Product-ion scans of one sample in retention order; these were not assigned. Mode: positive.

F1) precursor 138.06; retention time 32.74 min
69.089:17 81.937:33 93.990:17 95.055:33 95.963:100 98.006:9 110.009:59 111.053:44 120.073:21 121.107:26

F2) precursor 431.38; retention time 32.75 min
190.160:31 286.967:31 342.712:19 343.224:76 367.231:45 373.179:33 389.164:25 404.370:100 413.147:71 429.148:23

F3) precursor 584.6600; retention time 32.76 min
300.287:18 404.284:19 435.113:43 447.254:41 498.862:83 538.018:47 540.374:34 541.842:80 558.164:100 568.208:22

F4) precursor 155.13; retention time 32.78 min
70.892:7 72.046:26 81.090:10 95.987:16 98.916:8 112.050:42 112.844:33 114.049:100 136.951:30 138.026:46

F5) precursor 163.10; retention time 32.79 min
80.966:23 107.068:40 119.037:20 120.964:59 122.094:82 123.051:21 135.120:95 136.035:89 145.027:73 146.053:100

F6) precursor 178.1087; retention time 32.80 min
95.130:10 109.962:27 121.063:10 134.989:18 136.002:51 137.068:100 149.992:66 151.095:27 159.990:13 160.942:65

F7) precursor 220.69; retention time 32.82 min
160.049:48 174.994:100 176.091:45 177.028:47 179.161:83 191.922:88 193.135:43 201.942:45 203.194:93 204.237:37

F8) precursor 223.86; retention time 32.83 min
153.168:50 165.095:37 177.003:59 180.227:23 182.079:27 195.075:100 196.120:50 205.023:35 206.083:54 206.934:22

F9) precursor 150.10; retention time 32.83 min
79.890:11 94.949:17 107.060:9 107.907:22 109.004:34 110.030:100 120.857:24 122.025:32 123.034:39 135.087:21

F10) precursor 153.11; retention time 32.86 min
108.087:6 109.993:29 110.911:65 112.034:100 120.960:5 124.134:6 124.887:22 126.109:19 135.060:39 136.054:36

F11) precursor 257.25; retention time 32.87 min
102.999:57 201.175:51 210.935:100 212.966:26 215.122:95 216.112:48 229.052:33 230.190:44 238.903:42 239.796:47

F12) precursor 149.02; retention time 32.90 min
66.934:9 93.090:23 107.001:22 108.046:25 108.951:7 120.908:100 121.976:93 131.046:8 132.033:13 132.848:8

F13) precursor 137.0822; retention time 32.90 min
94.936:100 95.913:7 96.924:5 108.914:12 109.917:31 120.050:18 137.083:54

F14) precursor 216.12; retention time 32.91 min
159.923:24 173.014:20 174.052:36 175.019:100 175.992:33 188.033:62 189.140:70 197.822:56 199.180:38 200.868:31

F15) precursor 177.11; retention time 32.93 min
121.039:28 131.073:21 132.975:32 134.971:32 135.996:57 137.137:22 149.028:100 150.074:30 158.971:44 160.078:18

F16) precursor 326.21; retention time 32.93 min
269.133:27 270.164:100 284.144:11 298.180:6 308.135:6 326.214:16

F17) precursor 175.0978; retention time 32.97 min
107.147:25 118.913:32 131.093:17 133.001:53 134.035:100 135.072:26 147.087:96 147.974:63 157.061:24 158.044:20

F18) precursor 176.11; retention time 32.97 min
81.957:100 132.990:25 134.076:80 134.886:100 135.947:48 147.194:21 147.917:59 149.068:55 159.177:35 161.073:26

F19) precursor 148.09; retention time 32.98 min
81.035:7 94.005:25 105.925:33 107.020:84 107.890:23 118.974:17 119.979:65 121.116:100 122.038:6 133.168:39

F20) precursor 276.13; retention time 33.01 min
167.187:37 192.131:31 204.047:33 216.275:30 230.028:93 232.288:36 232.999:30 235.202:27 248.284:40 258.020:100

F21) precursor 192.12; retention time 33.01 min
109.926:100 111.951:22 150.046:33 151.114:72 152.116:25 163.962:50 165.096:33 174.104:24 175.138:21 177.167:19

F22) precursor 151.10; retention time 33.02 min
83.068:9 95.013:19 106.962:16 108.962:64 109.997:75 110.947:100 122.928:42 124.096:64 133.009:21 134.080:31

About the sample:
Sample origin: Ircinia campana
Instrument: 7T LTQ FT Ultra, Thermo Fisher Scientific
Study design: Dissolved organic matter in reef seawater was profiled to test how sponge metabolism changes its composition. Seawater entering (inhalant) and exiting (exhalent) two Caribbean sponge species was compared with off reef seawater.
This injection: material: seawater dissolved organic matter extract; setting: near-shore hard bottom reef; treatment: inhalant reef water; method: reverse phase LC, positive ESI, FT-ICR
Project: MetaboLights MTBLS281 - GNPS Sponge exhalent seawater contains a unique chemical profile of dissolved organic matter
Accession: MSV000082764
